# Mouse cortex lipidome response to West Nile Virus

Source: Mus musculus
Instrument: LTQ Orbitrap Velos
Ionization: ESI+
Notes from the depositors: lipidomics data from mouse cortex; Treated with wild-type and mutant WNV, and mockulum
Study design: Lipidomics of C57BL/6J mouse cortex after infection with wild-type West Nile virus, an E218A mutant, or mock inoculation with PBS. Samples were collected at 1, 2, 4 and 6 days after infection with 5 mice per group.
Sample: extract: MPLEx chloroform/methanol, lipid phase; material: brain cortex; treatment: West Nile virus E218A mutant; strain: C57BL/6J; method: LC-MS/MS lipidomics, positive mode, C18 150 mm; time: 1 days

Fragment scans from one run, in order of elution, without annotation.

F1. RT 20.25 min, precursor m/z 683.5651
m/e = 665.4368 648.4694 640.4614 638.3494 627.2881 625.5278 624.3481 623.3791 607.5300 596.2091 585.4719 554.8441 542.6325 500.3419 386.1848 369.3589 359.1826 354.3020 316.1991 312.2965 296.2295 294.1460 292.1401 282.1129 280.2856 277.2028 276.2434 228.1145 210.1234 195.0340 193.1084 172.0853 170.1645
RelativeIntensity = 920 411 540 865 1282 9999 2229 442 638 820 803 506 450 867 485 607 427 1998 1953 489 2032 6489 873 519 895 689 711 659 1813 1711 424 2025 762

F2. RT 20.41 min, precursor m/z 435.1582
m/e = 418.3362 417.2647 379.0549 378.0491 337.1444 324.9511 322.8662 322.0771 320.9105 281.0848 246.9998 244.9751 171.0492 154.0959
RelativeIntensity = 2330 1367 9999 2988 831 953 4211 576 1196 442 576 436 2461 882

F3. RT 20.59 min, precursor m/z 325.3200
m/e = 307.1951 293.2483 290.1274 289.2670 280.2415 279.1510 253.1282 235.1762 225.1060 217.1106
RelativeIntensity = 5761 433 474 644 9999 834 5268 1260 579 1108

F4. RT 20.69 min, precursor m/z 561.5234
m/e = 544.4325 543.4501 421.4375 365.2240 364.2411 282.2453 281.1991 280.1776 265.2438 264.2104 263.1529 197.0434
RelativeIntensity = 608 1802 454 7670 4199 5956 9999 5639 533 2076 1134 419

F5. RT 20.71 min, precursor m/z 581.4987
m/e = 440.3453 422.3340 314.2764 313.2730 283.7307 250.7621 217.1066 186.1118 185.0759 184.0729 173.1086 109.1016 106.8640
RelativeIntensity = 1146 826 2729 1470 413 434 1238 1018 1837 9999 418 494 505

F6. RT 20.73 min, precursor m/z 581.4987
m/e = 564.3536 563.4155 535.8895 527.4577 526.3122 525.1756 521.3734 507.4631 493.3991 485.3236 480.5814 467.1358 463.4327 455.4276 451.3335 450.3044 449.3756 441.2933 440.4037 439.4141 427.3324 409.3942 394.2790 393.2220 381.1178 365.3857 364.2183 351.1696 341.2361 335.1892 322.3561 300.1047 251.0226 194.0402 185.0800 184.0701
RelativeIntensity = 1160 9999 900 809 698 3219 2703 882 1056 524 515 519 702 1492 567 582 731 1005 3714 519 900 763 791 578 600 941 982 615 989 773 673 648 869 825 675 4080

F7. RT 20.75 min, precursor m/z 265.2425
m/e = 247.2663 245.2006 219.1985 209.2616 191.1801 167.1699 164.0677 162.1678 149.1179 138.1255 136.1040 124.1283
RelativeIntensity = 9999 1747 687 558 1268 559 621 444 554 644 604 485

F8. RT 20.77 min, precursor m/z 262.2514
m/e = 245.2574 244.1092 221.2318 219.1450 207.2586 193.0991 189.0526 165.1000 163.1768 161.1157 151.1051 147.1048 137.1020 121.0894
RelativeIntensity = 9999 757 1060 603 417 410 1660 1085 487 803 870 651 1528 732

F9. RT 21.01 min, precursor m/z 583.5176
m/e = 473.1449 465.2348 442.3231 441.3214 346.1035 342.3071 341.3049 313.2717 304.9442 266.9786 219.1732 175.0597 142.0261
RelativeIntensity = 2920 981 9999 909 401 1354 712 642 693 464 1971 1065 1897

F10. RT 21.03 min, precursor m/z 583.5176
m/e = 566.5279 565.4349 551.2130 540.2784 539.4814 533.3904 523.1496 498.3890 495.3179 485.2580 481.3272 473.1968 453.2146 451.0915 443.3349 442.3268 441.4923 437.3286 421.3016 395.2228 393.1487 377.2383 341.2068 316.9419 316.0757 266.9857 253.1244 141.9784
RelativeIntensity = 960 8291 438 497 1007 407 669 440 847 1035 627 3089 1120 629 1241 9999 1589 609 458 415 449 453 1395 420 455 1557 481 924

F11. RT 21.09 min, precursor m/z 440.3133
m/e = 422.2924 366.2659 365.2626 286.3005 285.2975 284.2943 268.2903 267.2869 266.2836
RelativeIntensity = 7612 1940 466 6484 2278 3447 9999 3923 7392

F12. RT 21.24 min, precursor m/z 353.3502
m/e = 336.2885 335.2957 299.2772 281.2797 263.2748 217.1632 215.0598 193.1831
RelativeIntensity = 2822 3725 638 9999 2084 508 608 460

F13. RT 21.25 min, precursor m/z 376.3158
m/e = 359.2983 358.3075 321.0278 320.1117 312.7302 198.2047 163.8004 161.0799 151.9928
RelativeIntensity = 2705 3008 7895 9999 2184 2021 2214 2125 1845

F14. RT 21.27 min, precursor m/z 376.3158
m/e = 359.2543 341.3153 321.1459 320.1894 319.1210 318.3783 316.2209 292.1099 290.2659 288.2586 284.2303 278.1860 264.1850 263.0749 238.9953 237.1055 229.1539 227.9714 215.2334 175.1196 121.1131
RelativeIntensity = 1536 2952 965 9999 900 1663 4139 3831 615 1384 3227 782 714 4359 3116 1321 1744 2496 2109 1645 1289

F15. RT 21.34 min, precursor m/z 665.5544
m/e = 663.7491 648.3198 647.5280 634.6890 633.4469 622.5294 609.5906 608.4615 607.5167 605.2913 601.6270 589.4132 583.4348 568.4444 564.2823 543.3608 542.4406 533.5161 525.5864 524.3370 523.3052 519.5096 512.4276 491.4339 480.3668 463.3639 427.3901 425.4136 395.3758 392.1938 390.2806 378.2813 358.4112 276.1901 227.1313 184.1019
RelativeIntensity = 1679 2585 5292 2405 2347 2023 4766 3086 9999 3878 993 2486 1726 1994 1224 2163 1692 1950 1802 2110 1017 1068 983 3397 3586 2752 1621 1030 1140 1677 1019 1055 1477 2704 987 5678

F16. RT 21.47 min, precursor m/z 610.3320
m/e = 425.3253 415.0352 400.9842 355.0689 299.0612 285.0091 281.0498 239.0941 221.0837 184.0726 159.0648 149.0445
RelativeIntensity = 7529 986 680 9999 1200 1161 1047 1027 2256 462 530 1014

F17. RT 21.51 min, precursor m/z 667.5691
m/e = 650.4325 649.4723 624.4531 612.6495 611.2917 610.1646 608.5050 587.5797 579.4566 569.0063 551.5186 548.5157 546.3079 543.5371 529.5866 526.4026 521.3111 509.2905 473.3942 457.0635 445.4177 443.2885 435.3813 427.0754 426.0885 411.3752 403.3724 363.2883 327.1140 318.1896 277.0724 257.1405 220.0528 219.1112 184.0210 175.0615
RelativeIntensity = 3145 9999 6061 1716 1135 1466 1751 2220 5276 2712 3071 3155 1460 5488 1729 2046 3334 4261 1977 2299 1644 2419 2058 3897 1782 3009 4265 1138 2790 1206 1697 2584 1041 2673 1386 2041

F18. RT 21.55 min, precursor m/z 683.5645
m/e = 678.7893 666.3984 665.4032 655.1425 653.2198 651.4188 647.6184 640.5562 626.3762 625.5029 624.3930 623.6125 621.3821 614.7444 603.4633 597.4331 596.4032 595.4938 593.4717 585.4893 542.4277 538.6357 476.8849 451.3150 442.2059 427.1080 414.2591 404.1279 370.9471 370.3277 345.1509 339.0522 325.3714 318.2332 297.2992 184.0959
RelativeIntensity = 985 4324 7936 1167 884 1392 1831 1422 1208 1256 2320 1181 1049 898 1657 1617 8006 2209 1211 9999 4940 885 900 1143 1420 1072 2077 1170 907 1342 874 958 911 1039 1047 1201

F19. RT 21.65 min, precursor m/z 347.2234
m/e = 347.2250 330.1743 264.1409 206.0369 170.1153 144.1379
RelativeIntensity = 3935 9999 3012 2519 893 499

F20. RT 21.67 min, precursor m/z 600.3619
m/e = 582.4891 539.2862 461.4741 459.4220 443.5099 390.3197 364.3394 360.1618 343.2443 237.1061
RelativeIntensity = 1775 1304 614 3261 501 889 9999 775 419 1924

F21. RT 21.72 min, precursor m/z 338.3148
m/e = 332.1393 321.2206 320.2157 306.1581 303.1760 301.1798 296.2144 279.2990 277.9557 264.2837 251.0313 246.0453 242.0970 227.1378 221.1745 198.0935 186.0058 151.1238 100.0161
RelativeIntensity = 935 9999 3308 592 3076 1854 1559 443 1705 740 679 1575 498 654 417 1907 853 1170 578

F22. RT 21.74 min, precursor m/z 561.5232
m/e = 544.4487 543.4314 390.2679 282.2924 281.2089 280.1811 265.2412 264.2609 263.2498 246.1932 245.2584
RelativeIntensity = 1071 691 994 4692 9999 5126 826 1010 453 549 417

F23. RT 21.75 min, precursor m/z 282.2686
m/e = 265.1982 264.2329 247.1963 246.1953 245.2492
RelativeIntensity = 9999 1783 3542 745 522

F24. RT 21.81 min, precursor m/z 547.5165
m/e = 530.4548 529.3727 515.4841 488.3043 487.3509 396.4012 301.2593
RelativeIntensity = 972 1562 643 9999 840 520 836

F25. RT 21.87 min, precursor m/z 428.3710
m/e = 428.3664 369.2726 318.8720 267.2367
RelativeIntensity = 9999 9574 1831 1070

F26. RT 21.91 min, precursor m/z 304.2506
m/e = 287.1908 286.2453 272.1570 269.1932 268.1959 216.0977 201.1282 192.1426 189.1059 184.0376 175.0247 172.2114 164.0608 99.1060
RelativeIntensity = 9999 1383 921 1050 613 656 975 532 1022 573 523 925 615 469

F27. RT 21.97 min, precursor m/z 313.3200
m/e = 296.1891 295.1960 282.2916 281.1614 277.1693 269.2133 267.1570 254.7503 253.2712 249.0945 245.2167 241.2458 239.1976 214.9658 213.1718 211.1393 205.0024 203.0255 201.1182 184.1759 183.0610 152.9533 151.0645 149.0944 146.9592 145.1195 129.0786 127.1665 123.0818 111.0326 85.0269 83.0578
RelativeIntensity = 914 9999 431 660 475 579 1085 1163 569 660 608 2544 2666 468 598 1058 2291 405 2593 618 1572 578 1311 649 809 721 1839 504 1053 1177 1059 1490

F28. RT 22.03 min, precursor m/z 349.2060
m/e = 332.1951 331.2656 321.3832 293.0294 267.0125 266.1929 265.1667 264.1800 261.0965 233.2602 208.1442 206.9863 206.0863 193.1207 170.1233 145.0814 142.0655
RelativeIntensity = 9999 4386 566 550 438 5591 633 822 466 709 727 1212 963 704 878 497 590

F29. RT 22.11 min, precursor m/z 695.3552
m/e = 681.0419 679.7858 678.3868 660.4299 650.5219 646.4981 643.5760 641.2673 638.4769 637.3741 633.3062 631.6080 609.4175 598.6215 568.2452 556.5272 555.3906 554.6822 537.4860 519.4442 511.4471 488.2794 482.4931 458.2953 393.0699 356.2860 341.2343 338.2800 184.0191 152.0978
RelativeIntensity = 635 762 9999 1117 590 597 446 740 2330 6996 653 543 669 981 444 498 3003 627 553 430 1354 420 614 607 607 1092 871 501 452 557

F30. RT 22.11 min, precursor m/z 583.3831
m/e = 527.1850 526.1824 471.1220 470.1198 415.0577 395.0905 394.0883 393.0849 339.0274 338.0262 337.0228 296.1114 241.0510 240.0495 239.0461 219.1737 163.0148 149.1228 148.1197 147.1164
RelativeIntensity = 9999 2522 4494 2531 461 5663 5527 2291 6298 6738 5151 402 734 1146 1551 544 446 416 1666 2605

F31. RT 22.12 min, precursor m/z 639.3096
m/e = 639.3112 583.2484 582.2457 527.1857 526.1831 395.0912 394.0890 393.0855
RelativeIntensity = 1460 9999 2187 3444 1669 698 850 475

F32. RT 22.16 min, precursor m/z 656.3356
m/e = 639.2509 638.5123 600.6462 593.4075 583.6165 546.3240 544.3243 543.2281 515.3774 510.3963 425.4810 390.1271 372.1305 344.0978 343.1650 341.3621 337.7717 317.3338 269.0637 189.1746 174.0205 147.1070
RelativeIntensity = 9999 4951 2069 412 839 564 1390 511 3776 573 1064 561 650 457 529 598 510 680 539 723 782 785

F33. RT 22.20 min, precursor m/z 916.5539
m/e = 637.3139 581.2395 525.1793 469.1189 393.0847 337.0215 184.0727 147.1161
RelativeIntensity = 544 9999 5678 995 2693 1559 2705 726

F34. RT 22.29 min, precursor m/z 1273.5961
m/e = 637.3113 581.2703 525.1613
RelativeIntensity = 9999 3864 1398

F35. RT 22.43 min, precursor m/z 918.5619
m/e = 761.7363 653.3229 639.3172 632.3352 583.2489 582.2449 581.2391 527.1868 526.1830 525.1724 510.1267 493.2865 469.1011 446.8026 434.9402 409.8180 395.0948 394.0880 393.0862 341.3083 338.0266 337.0232 249.2070 184.0730 165.1430 142.8675 102.0603 98.9844 95.0853
RelativeIntensity = 482 476 846 497 7934 9999 3508 3718 5429 3430 547 436 1365 443 543 546 604 1999 2697 1080 1560 1828 505 9555 422 479 420 506 748

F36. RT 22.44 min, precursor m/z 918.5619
m/e = 918.5527 900.7026 882.5978 859.6398 856.8872 797.4918 777.6125 774.2209 713.4574 675.3524 661.5415 639.2974 638.2598 635.2086 634.4945 572.6427 473.2146 273.0309
RelativeIntensity = 9999 2033 1471 2160 443 2932 462 832 2323 743 1044 2514 1842 1777 712 1266 989 425

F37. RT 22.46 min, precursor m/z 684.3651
m/e = 639.3109 638.3078 583.2477 582.2446 581.2358 527.1849 526.1848
RelativeIntensity = 5883 522 9999 3332 401 1352 737

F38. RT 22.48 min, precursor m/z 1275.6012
m/e = 639.3148 638.3204 637.3281 583.2785 582.3486 581.2867 526.1077
RelativeIntensity = 4382 9999 3176 1582 2514 2345 789

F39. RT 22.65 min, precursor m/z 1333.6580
m/e = 1316.0519 1302.8844 1300.9985 1291.6268 1287.0192 1277.9985 1270.9131 1250.7711 1093.3115 932.6464 901.5071 796.6292 724.4622 697.4604 696.2678 627.1830 465.3931
RelativeIntensity = 9999 8396 2226 5981 1217 3970 3802 3744 6599 1900 5292 2037 3415 3830 5048 1106 1328

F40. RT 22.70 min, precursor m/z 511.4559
m/e = 496.2733 494.4625 493.4425 475.5138 466.2872 448.2755 439.4682 435.5022 430.4658 424.3781 423.3636 422.2923 413.4421 382.2874 355.2457 325.2596 316.2959 262.7672 237.0518 231.1380 228.9579 199.9910 199.0979 171.1009 164.9586 163.0866 139.0667
RelativeIntensity = 2032 1267 9999 1424 758 774 3307 405 779 1180 1058 516 531 1488 1163 954 1002 459 959 436 574 595 600 460 1064 420 646
